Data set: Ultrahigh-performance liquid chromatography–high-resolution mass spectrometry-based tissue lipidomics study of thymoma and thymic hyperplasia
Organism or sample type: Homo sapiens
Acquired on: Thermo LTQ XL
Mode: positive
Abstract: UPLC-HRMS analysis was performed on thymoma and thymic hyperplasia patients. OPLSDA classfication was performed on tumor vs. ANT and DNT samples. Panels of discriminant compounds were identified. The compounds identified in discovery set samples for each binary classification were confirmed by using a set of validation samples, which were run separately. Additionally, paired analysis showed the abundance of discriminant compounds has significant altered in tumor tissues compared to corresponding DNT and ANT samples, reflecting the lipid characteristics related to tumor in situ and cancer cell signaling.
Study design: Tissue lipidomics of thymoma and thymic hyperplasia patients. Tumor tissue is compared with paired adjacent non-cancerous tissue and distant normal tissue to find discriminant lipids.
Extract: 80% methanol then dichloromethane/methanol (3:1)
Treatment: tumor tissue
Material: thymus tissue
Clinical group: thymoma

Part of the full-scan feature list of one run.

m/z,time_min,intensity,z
1031.811,15.62,3.0e4,1
695.700,15.62,3.0e4,1
560.554,15.62,1.7e4,-
725.689,15.62,1.7e4,1
294.278,15.62,1.5e4,-
560.590,15.62,1.4e4,1
691.706,15.64,1.3e5,1
1005.796,15.64,5.6e4,1
639.675,15.66,1.5e5,1
551.586,15.66,7.3e4,1
145.169,15.66,6.2e4,-
619.611,15.66,4.5e4,1
1120.142,15.66,4.0e4,1
322.346,15.66,2.3e4,1
1094.126,15.66,2.0e4,1
830.659,15.67,1.9e4,1
593.596,15.69,9.1e4,1
840.704,15.69,3.6e4,1
612.605,15.69,3.5e4,1
812.673,15.69,3.3e4,-
717.720,15.69,1.7e4,1
296.330,15.71,1.4e4,1
864.762,15.74,1.4e4,-
588.606,15.76,1.4e5,1
916.793,15.76,4.6e4,1
890.777,15.76,3.6e4,-
942.808,15.76,2.1e4,1
614.621,15.76,2.0e4,1
605.632,15.76,1.8e4,1
750.657,15.77,2.5e4,1
724.525,15.77,1.5e4,-
561.569,15.79,5.2e4,1
752.556,15.79,3.4e4,1
778.689,15.79,2.7e4,1
944.824,15.79,2.0e4,-
130.158,15.79,1.8e4,-
724.642,15.79,1.6e4,-
730.668,15.79,1.5e4,1
324.216,15.81,6.0e4,1
882.731,15.81,5.1e4,1
125.107,15.81,1.7e4,-
436.341,15.82,7.5e4,1
842.721,15.82,6.5e4,1
171.149,15.82,4.3e4,-
814.690,15.84,5.9e4,-
221.060,15.84,2.0e4,-
892.737,15.86,1.3e5,1
920.768,15.86,9.7e4,1
948.339,15.86,3.2e4,1
892.793,15.89,2.9e4,1
1020.797,15.91,2.9e4,1
920.824,15.91,2.8e4,1
593.595,15.91,1.6e4,1
1075.872,15.91,1.5e4,1
696.647,15.91,1.4e4,1
740.674,15.93,1.4e5,1
712.644,15.93,1.3e5,1
992.767,15.93,5.8e4,1
116.143,15.94,5.1e4,-
918.809,15.94,5.0e4,1
891.780,15.94,2.2e4,-
636.662,15.94,1.9e4,1
946.839,15.94,1.5e4,1
945.827,15.94,1.4e4,-
1033.827,15.99,5.2e4,1
118.086,16.01,1.1e5,-
942.750,16.01,3.4e4,-
996.799,16.05,1.2e5,1
1061.822,16.05,3.3e4,1
1022.811,16.05,2.1e4,1
614.621,16.06,8.7e4,1
994.782,16.06,5.0e4,1
871.756,16.06,4.3e4,1
719.736,16.06,2.4e4,1
107.643,16.06,1.7e4,-
268.299,16.08,1.0e5,1
605.633,16.08,8.2e4,1
943.754,16.08,1.9e4,-
350.377,16.08,1.6e4,-
562.590,16.10,2.2e4,1
196.871,16.10,1.4e4,-
101.085,16.13,1.2e5,-
863.690,16.13,7.5e4,1
885.669,16.13,5.8e4,1
101.196,16.13,3.0e4,-
752.556,16.13,2.2e4,1
901.642,16.13,2.1e4,1
881.636,16.13,1.7e4,-
1037.821,16.13,1.7e4,1
914.718,16.13,1.6e4,1
220.182,16.13,1.4e4,-
892.735,16.14,7.9e4,1
783.768,16.14,7.1e4,1
896.709,16.14,3.8e4,1
866.721,16.14,2.8e4,1
936.776,16.14,2.8e4,1
752.674,16.16,4.6e4,1
809.782,16.16,2.3e4,1
196.873,16.16,1.8e4,-
924.740,16.16,1.6e4,1
621.627,16.16,1.6e4,1
103.111,16.17,1.0e5,-
828.825,16.17,1.8e4,1
104.976,16.19,6.1e4,-
105.087,16.19,3.9e4,-
1022.357,16.19,2.6e4,1
102.085,16.19,1.5e4,-
118.086,16.21,1.1e5,1
108.090,16.21,1.5e4,-
830.720,16.21,1.4e4,1
778.690,16.22,8.7e4,1
724.525,16.22,1.9e4,1
998.814,16.24,5.6e4,1
804.705,16.27,4.5e4,1
102.533,16.29,2.3e4,-
740.675,16.31,1.4e5,1
102.309,16.31,7.5e4,-
102.421,16.31,4.7e4,-
996.797,16.31,3.4e4,1
105.424,16.31,3.1e4,-
105.535,16.31,1.8e4,-
925.721,16.31,1.5e4,1
104.976,16.36,3.9e4,-
105.087,16.36,2.4e4,-
849.692,16.37,1.6e4,1
759.768,16.39,2.8e4,1
1069.345,16.40,5.4e4,1
830.842,16.42,7.1e4,1
1068.344,16.42,5.0e4,-
1096.376,16.42,1.5e4,1
811.800,16.44,1.1e5,-
102.869,16.44,6.2e4,-
901.722,16.44,4.5e4,-
896.804,16.44,3.5e4,1
896.730,16.44,2.8e4,1
875.707,16.44,2.4e4,1
896.819,16.44,2.2e4,-
882.752,16.44,2.1e4,1
917.696,16.44,1.8e4,-
196.875,16.44,1.8e4,-
896.692,16.44,1.6e4,1
897.731,16.44,1.6e4,1
896.854,16.44,1.4e4,-
102.309,16.45,1.5e5,-
856.857,16.45,3.0e4,1
754.690,16.47,4.2e4,1
102.421,16.48,1.3e5,-
105.200,16.48,1.0e5,-
105.311,16.48,6.4e4,-
812.803,16.48,6.1e4,1
1000.828,16.48,3.5e4,1
870.794,16.48,1.9e4,1
105.535,16.50,3.8e4,-
108.314,16.50,2.3e4,-
925.722,16.50,2.3e4,1
196.872,16.50,1.7e4,-
504.512,16.50,1.4e4,-
102.533,16.53,1.0e5,-
886.784,16.53,4.4e4,1
858.754,16.55,1.5e5,1
714.616,16.55,6.1e4,1
912.799,16.55,2.5e4,1
834.753,16.56,9.6e4,1
884.769,16.56,9.4e4,1
922.742,16.56,1.6e4,1
832.738,16.58,1.2e5,1
927.737,16.58,2.7e4,1
896.722,16.58,1.7e4,-
105.648,16.59,5.9e4,-
105.759,16.59,3.1e4,-
897.808,16.59,1.9e4,-
923.821,16.59,1.5e4,-
102.757,16.61,1.3e5,-
908.767,16.61,3.1e4,1
902.725,16.61,2.6e4,-
1142.362,16.63,2.2e4,1
768.706,16.64,1.2e5,1
934.781,16.64,1.6e4,1
846.718,16.66,3.3e4,1
846.786,16.66,3.3e4,1
851.707,16.67,1.9e4,-
874.742,16.67,1.6e4,-
823.741,16.69,2.1e4,-
852.712,16.69,1.7e4,-
901.775,16.70,2.0e4,-
919.712,16.70,1.7e4,-
873.655,16.70,1.7e4,-
770.712,16.70,1.6e4,-
100.202,16.72,1.1e5,-
873.749,16.72,9.9e4,-
903.738,16.72,4.5e4,1
218.195,16.72,2.5e4,2
876.773,16.72,2.4e4,-
893.697,16.72,2.4e4,1
978.835,16.72,2.3e4,-
224.699,16.72,2.2e4,2
846.813,16.72,1.6e4,-
198.764,16.72,1.4e4,-
218.446,16.72,1.4e4,-
787.798,16.73,4.0e4,1
196.874,16.73,3.7e4,-
873.848,16.73,2.2e4,-
198.758,16.73,1.9e4,-
872.803,16.75,7.5e4,1
877.722,16.75,6.7e4,1
898.742,16.75,5.6e4,1
910.782,16.75,5.5e4,1
872.693,16.75,3.0e4,1
872.876,16.75,2.2e4,-
954.845,16.75,1.9e4,1
898.897,16.75,1.7e4,-
881.753,16.75,1.7e4,-
898.667,16.75,1.5e4,-
198.755,16.75,1.4e4,-
102.645,16.76,1.5e5,-
858.874,16.76,4.7e4,1
690.616,16.76,1.7e4,1
839.830,16.78,2.0e4,1
532.543,16.78,1.7e4,-
930.785,16.79,3.0e4,1
105.424,16.81,8.1e4,-
105.535,16.81,4.7e4,-
904.770,16.81,3.5e4,1
924.831,16.81,1.4e4,-
782.721,16.82,1.3e5,1
1002.844,16.82,4.0e4,1
914.815,16.84,5.8e4,1
105.872,16.87,7.9e4,-
105.648,16.87,6.7e4,-
105.983,16.87,4.3e4,-
105.759,16.87,3.8e4,-
929.752,16.87,2.8e4,1
925.835,16.87,1.7e4,-
716.631,16.87,1.6e4,1
898.817,16.88,7.1e4,-
899.760,16.88,4.0e4,-
824.771,16.88,3.1e4,-
898.708,16.88,2.4e4,-
898.875,16.88,2.3e4,1
898.858,16.88,2.2e4,-
906.786,16.90,3.2e4,1
936.796,16.90,2.6e4,1
880.772,16.92,5.7e4,1
854.758,16.92,2.3e4,1
874.737,16.96,9.2e4,1
900.748,16.96,5.7e4,-
848.811,16.96,5.6e4,1
874.872,16.96,5.2e4,1
848.722,16.96,3.9e4,1
900.890,16.96,3.5e4,1
849.812,16.96,3.1e4,-
848.852,16.96,2.5e4,-
273.493,16.96,2.4e4,-
854.726,16.96,2.0e4,-
900.913,16.96,2.0e4,-
928.859,16.96,1.9e4,-
822.793,16.96,1.8e4,-
198.760,16.98,3.0e4,-
875.932,16.98,2.2e4,-
212.195,16.98,1.7e4,-
874.994,16.98,1.4e4,-
901.836,16.99,6.5e4,1
218.699,16.99,4.0e4,2
895.711,16.99,2.7e4,1
225.203,16.99,2.7e4,2
901.709,16.99,2.1e4,-
852.774,16.99,1.8e4,-
922.730,16.99,1.6e4,1
225.453,16.99,1.4e4,-
618.122,16.99,1.4e4,-
198.768,16.99,1.4e4,-
875.823,17.01,1.0e5,-
901.764,17.01,7.3e4,1
875.847,17.01,4.5e4,-
853.724,17.01,3.0e4,-
198.765,17.01,2.0e4,-
218.950,17.01,2.0e4,-
850.810,17.01,1.6e4,-
849.842,17.01,1.4e4,-
879.737,17.02,7.3e4,1
900.768,17.02,7.1e4,-
874.654,17.02,3.5e4,1
874.634,17.02,2.6e4,-
900.662,17.02,2.2e4,1
429.252,17.02,2.0e4,-
921.726,17.02,1.6e4,-
848.672,17.02,1.5e4,-
965.813,17.02,1.4e4,-
912.796,17.03,9.7e4,1
283.741,17.03,4.3e4,-
841.847,17.03,4.2e4,1
905.752,17.03,3.7e4,1
938.813,17.03,3.4e4,1
931.857,17.03,1.7e4,-
795.039,17.03,1.7e4,-
915.805,17.03,1.3e4,-
103.205,17.05,1.1e5,-
198.762,17.05,2.3e4,-
196.877,17.06,2.8e4,-
718.647,17.06,2.3e4,-
815.830,17.06,1.6e4,1
103.092,17.08,1.2e5,-
502.290,17.08,3.1e4,-
1004.860,17.08,1.9e4,1
932.801,17.11,2.9e4,1
1176.925,17.13,1.5e4,1
916.831,17.14,1.3e5,1
105.872,17.14,9.3e4,-
105.983,17.14,5.9e4,-
324.216,17.14,4.7e4,-
942.844,17.14,1.9e4,1
174.160,17.16,1.2e5,-
914.815,17.16,7.8e4,1
931.768,17.16,2.6e4,1
1006.875,17.16,1.8e4,1
908.804,17.17,1.1e5,1
106.095,17.17,8.6e4,-
106.207,17.17,4.4e4,-
934.818,17.19,1.8e4,1
774.540,17.19,1.5e4,1
1178.943,17.20,1.7e4,1
856.774,17.22,6.6e4,1
544.338,17.22,6.1e4,1
748.525,17.22,4.6e4,1
1152.925,17.25,9.6e4,1
877.731,17.25,2.5e4,1
877.777,17.26,8.0e4,1
903.851,17.26,4.9e4,1
103.540,17.26,4.6e4,-
196.878,17.26,4.2e4,-
219.203,17.26,3.0e4,2
198.761,17.26,1.9e4,-
219.454,17.26,1.7e4,-
429.264,17.26,1.5e4,-
905.805,17.26,1.5e4,-
877.839,17.28,7.4e4,1
881.753,17.28,6.3e4,1
907.767,17.28,4.3e4,1
877.863,17.28,4.2e4,-
225.707,17.28,2.1e4,2
940.828,17.28,2.0e4,-
795.024,17.28,1.7e4,-
1128.925,17.28,1.7e4,1
827.778,17.28,1.6e4,-
877.681,17.28,1.5e4,-
212.699,17.28,1.4e4,-
103.429,17.29,9.9e4,-
855.738,17.29,3.6e4,1
902.739,17.29,2.8e4,1
897.727,17.29,2.7e4,1
273.493,17.29,2.5e4,-
198.764,17.29,2.0e4,-
198.754,17.29,1.7e4,-
923.742,17.29,1.6e4,1
965.849,17.29,1.4e4,-
528.306,17.31,9.7e4,1
858.789,17.31,4.7e4,1
196.875,17.31,3.7e4,-
885.806,17.31,2.6e4,1
941.831,17.31,2.1e4,-
103.111,17.32,1.4e5,-
750.541,17.32,1.3e5,1
103.316,17.32,1.0e5,-
832.773,17.32,2.8e4,1
933.783,17.34,1.7e4,1
852.820,17.35,1.6e4,-
860.805,17.37,3.5e4,1
106.319,17.37,2.6e4,-
746.678,17.37,1.4e4,1
106.096,17.39,4.1e4,-
478.291,17.39,2.5e4,1
106.207,17.39,2.4e4,-
867.820,17.39,1.7e4,1
808.774,17.39,1.5e4,1
982.876,17.40,1.2e5,1
838.784,17.40,1.1e5,1
980.860,17.40,7.9e4,1
916.830,17.40,7.3e4,1
834.789,17.40,4.2e4,1
918.846,17.42,1.2e5,1
944.860,17.42,2.0e4,1
1008.891,17.42,1.4e4,1
103.111,17.43,1.5e5,-
942.844,17.43,1.5e4,-
504.306,17.45,2.6e4,1
936.834,17.45,2.3e4,1
857.754,17.47,1.7e4,1
910.819,17.48,1.2e5,1
100.538,17.48,1.1e5,-
776.556,17.48,4.1e4,1
938.849,17.48,2.3e4,1
530.322,17.50,7.9e4,1
103.111,17.51,1.4e5,-
118.086,17.51,1.1e5,-
884.805,17.51,9.0e4,1
103.429,17.51,5.5e4,-
925.758,17.51,1.5e4,1
103.653,17.53,8.9e4,-
103.764,17.53,5.3e4,-
879.863,17.53,1.4e4,-
